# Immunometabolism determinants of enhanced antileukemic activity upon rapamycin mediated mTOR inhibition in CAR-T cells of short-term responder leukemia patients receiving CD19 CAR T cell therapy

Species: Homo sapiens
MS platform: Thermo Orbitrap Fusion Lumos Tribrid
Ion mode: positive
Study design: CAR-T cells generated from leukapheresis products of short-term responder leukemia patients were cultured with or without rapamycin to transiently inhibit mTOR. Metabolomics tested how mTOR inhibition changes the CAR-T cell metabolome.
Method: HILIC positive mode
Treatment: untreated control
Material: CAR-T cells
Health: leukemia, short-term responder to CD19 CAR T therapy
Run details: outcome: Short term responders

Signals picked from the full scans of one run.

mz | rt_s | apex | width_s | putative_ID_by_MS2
121.9661 | 298 | 1.6e6 | 10 |
794.6055 | 302 | 2.9e6 | 15 | PC O-38:5, C46H84NO7P [M+H]+
834.6000 | 302 | 2.4e6 | 15 | PC 40:6, C48H84NO8P [M+H]+
836.6148 | 302 | 2.1e6 | 22 |
796.6204 | 303 | 2.6e6 | 15 |
102.1278 | 304 | 4.8e7 | 3 | C6H16N+
795.6089 | 305 | 1.7e6 | 14 |
810.6000 | 306 | 1.6e7 | 14 | PC 38:4, C46H84NO8P [M+H]+
808.5848 | 306 | 8.0e6 | 15 |
102.1277 | 307 | 5.0e7 | 7 | C6H16N+
122.0964 | 307 | 4.8e6 | 200 | C8H12N+
125.1073 | 308 | 2.8e6 | 4 | C7H13N2+
130.1590 | 308 | 2.1e6 | 42 |
130.1590 | 310 | 1.9e6 | 5 |
121.9661 | 310 | 1.7e6 | 6 |
74.0964 | 312 | 1.1e7 | 2 |
776.5584 | 312 | 2.5e6 | 17 | C45H79NO7P+
122.0964 | 313 | 4.8e6 | 6 | C8H12N+
806.5692 | 314 | 1.8e6 | 13 | PC 38:6, C46H80NO8P [M+H]+
768.5900 | 314 | 3.7e6 | 13 | PC O-36:4, C44H82NO7P [M+H]+
753.5619 | 314 | 2.8e6 | 19 |
83.0603 | 316 | 2.4e6 | 28 |
130.1590 | 316 | 2.1e6 | 3 |
74.0964 | 317 | 1.3e7 | 21 |
752.5582 | 317 | 5.9e6 | 19 |
122.0964 | 318 | 4.5e6 | 4 | C8H12N+
102.1277 | 318 | 5.6e7 | 29 | C6H16N+
125.1073 | 318 | 2.9e6 | 11 | C7H13N2+
814.6297 | 318 | 2.6e6 | 18 | PC 38:2, C46H88NO8P [M+H]+
778.5735 | 318 | 2.2e6 | 22 | C45H81NO7P+
124.0869 | 318 | 2.1e6 | 28 |
130.1590 | 318 | 1.9e6 | 2 |
782.5691 | 319 | 9.9e6 | 13 |
812.6139 | 319 | 5.4e6 | 22 | PC 38:3, C46H86NO8P [M+H]+
750.5425 | 319 | 3.8e6 | 26 | C43H77NO7P+
130.1590 | 320 | 2.0e6 | 7 |
103.1310 | 323 | 3.5e6 | 13 |
751.5462 | 323 | 2.0e6 | 25 |
114.0661 | 324 | 1.1e7 | 10 |
748.5273 | 324 | 2.9e6 | 13 |
786.6001 | 327 | 1.6e7 | 18 | PC 36:2, C44H84NO8P [M+H]+
725.5310 | 327 | 2.7e6 | 16 |
103.9553 | 327 | 1.5e6 | 30 |
130.1590 | 329 | 1.8e6 | 3 |
785.5879 | 330 | 2.7e6 | 15 |
788.6151 | 330 | 1.6e7 | 18 | PC 36:1, C44H86NO8P [M+H]+
724.5276 | 330 | 6.0e6 | 15 | C41H74NO7P [M+H]+
130.1590 | 330 | 1.9e6 | 2 |
268.1042 | 331 | 6.9e6 | 15 |
122.0964 | 331 | 4.7e6 | 10 | C8H12N+
83.0603 | 331 | 2.3e6 | 17 |
784.5837 | 333 | 5.5e6 | 20 |
122.0964 | 333 | 4.5e6 | 2 | C8H12N+
774.5998 | 336 | 2.5e6 | 16 |
144.9822 | 337 | 3.3e7 | 4 |
74.0964 | 337 | 1.4e7 | 17 |
122.0964 | 337 | 4.6e6 | 8 | C8H12N+
746.6059 | 337 | 6.5e6 | 17 |
137.0458 | 341 | 1.0e8 | 13 |
124.0869 | 341 | 2.0e6 | 6 |
748.6183 | 341 | 1.7e6 | 18 |
273.0844 | 341 | 1.5e6 | 10 | C10H9N8O2+
760.5847 | 341 | 4.1e7 | 18 | PC 34:1, C42H82NO8P [M+H]+
718.5744 | 341 | 2.0e6 | 30 | PC O-32:1, C40H80NO7P [M+H]+
138.0427 | 341 | 1.6e6 | 9 |
74.0964 | 342 | 1.4e7 | 7 |
758.5691 | 342 | 4.5e6 | 22 | PC 34:2, C42H80NO8P [M+H]+
762.5959 | 344 | 8.5e6 | 17 |
122.0964 | 344 | 4.4e6 | 2 | C8H12N+
86.0600 | 344 | 1.5e6 | 3 | C4H8NO+
130.1590 | 345 | 2.0e6 | 19 |
792.5530 | 346 | 1.6e6 | 17 | C45H79NO8P+
732.5536 | 347 | 5.6e6 | 22 |
124.0869 | 348 | 2.1e6 | 6 |
83.0603 | 348 | 2.2e6 | 6 |
733.5570 | 350 | 2.6e6 | 20 |
122.0964 | 351 | 4.6e6 | 8 | C8H12N+
768.5530 | 352 | 8.0e6 | 17 |
720.5899 | 352 | 4.2e6 | 15 | PC O-32:0, C40H82NO7P [M+H]+
86.0600 | 352 | 1.8e6 | 8 | C4H8NO+
748.5831 | 352 | 1.5e6 | 14 | PC 33:0, C41H82NO8P [M+H]+
74.0964 | 353 | 1.5e7 | 5 |
125.1073 | 353 | 3.0e6 | 9 | C7H13N2+
124.0869 | 353 | 2.1e6 | 4 |
74.0964 | 355 | 1.5e7 | 4 |
130.1590 | 355 | 2.0e6 | 6 |
702.5430 | 356 | 1.7e6 | 20 | C39H77NO7P+
734.5691 | 357 | 2.1e7 | 14 |
122.0964 | 357 | 4.5e6 | 8 | C8H12N+
124.0869 | 357 | 2.1e6 | 4 |
86.0600 | 358 | 2.0e6 | 6 | C4H8NO+
83.0603 | 359 | 2.2e6 | 58 |
86.0600 | 360 | 2.2e6 | 5 | C4H8NO+
125.1073 | 361 | 3.0e6 | 15 | C7H13N2+
720.5535 | 361 | 2.2e6 | 12 | PC 31:0, C39H78NO8P [M+H]+
74.0964 | 363 | 1.5e7 | 8 |
122.0964 | 363 | 4.6e6 | 12 | C8H12N+
692.5587 | 364 | 1.8e6 | 14 | PC O-30:0, C38H78NO7P [M+H]+
124.0869 | 365 | 2.2e6 | 9 |
86.0600 | 365 | 2.1e6 | 3 | C4H8NO+
